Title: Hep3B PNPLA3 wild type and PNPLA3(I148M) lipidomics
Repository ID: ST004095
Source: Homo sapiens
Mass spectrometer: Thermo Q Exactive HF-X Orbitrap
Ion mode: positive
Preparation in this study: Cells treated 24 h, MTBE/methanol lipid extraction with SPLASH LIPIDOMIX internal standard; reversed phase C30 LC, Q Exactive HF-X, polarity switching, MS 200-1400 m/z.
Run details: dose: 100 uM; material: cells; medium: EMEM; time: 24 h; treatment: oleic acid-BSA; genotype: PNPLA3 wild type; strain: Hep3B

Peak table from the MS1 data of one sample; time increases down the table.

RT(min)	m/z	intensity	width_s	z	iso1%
1.48	388.211	5.0e6	10	1	25
1.48	360.180	3.7e6	10	1	22
1.48	288.253	3.3e6	10	1	16
1.48	343.154	2.6e6	10	1	22
1.48	381.110	1.3e6	10	1	22
1.48	387.191	9.9e5	10	1	20
1.51	312.230	8.8e5	9	-	-
1.51	311.209	5.8e5	9	1	14
1.53	232.112	6.2e5	7	1	23
1.53	310.180	6.0e5	10	1	26
1.53	354.300	5.7e5	10	1	22
1.54	291.232	1.1e6	11	1	22
1.54	298.274	1.0e6	11	1	23
1.54	280.263	1.0e6	10	1	20
1.54	258.221	7.8e5	7	1	18
1.58	267.172	5.1e6	10	1	14
1.62	371.326	6.0e5	8	1	23
1.65	324.217	2.7e6	12	1	20
1.65	317.115	2.2e6	10	1	19
1.65	342.167	2.1e6	10	1	23
1.65	579.292	1.5e6	10	1	40
1.65	209.081	6.9e5	10	1	14
1.65	323.196	6.2e5	12	-	-
1.65	378.321	6.1e5	9	1	23
1.67	374.326	1.9e6	12	1	26
1.67	316.321	6.0e5	12	-	-
1.67	205.086	5.6e5	9	1	14
1.72	468.308	1.5e6	10	1	24
1.76	568.339	1.2e6	10	1	33
1.78	400.342	9.3e5	14	1	22
1.80	468.389	9.2e5	50	1	25
1.80	269.209	5.2e5	13	1	14
1.81	512.415	1.4e6	47	1	28
1.81	526.293	1.3e6	7	1	29
1.81	688.520	8.1e5	76	1	41
1.81	732.546	6.0e5	73	-	-
1.81	592.372	5.4e5	6	1	26
1.88	544.339	1.7e6	11	1	33
1.89	494.324	3.3e6	13	1	27
1.91	332.331	1.5e6	13	1	23
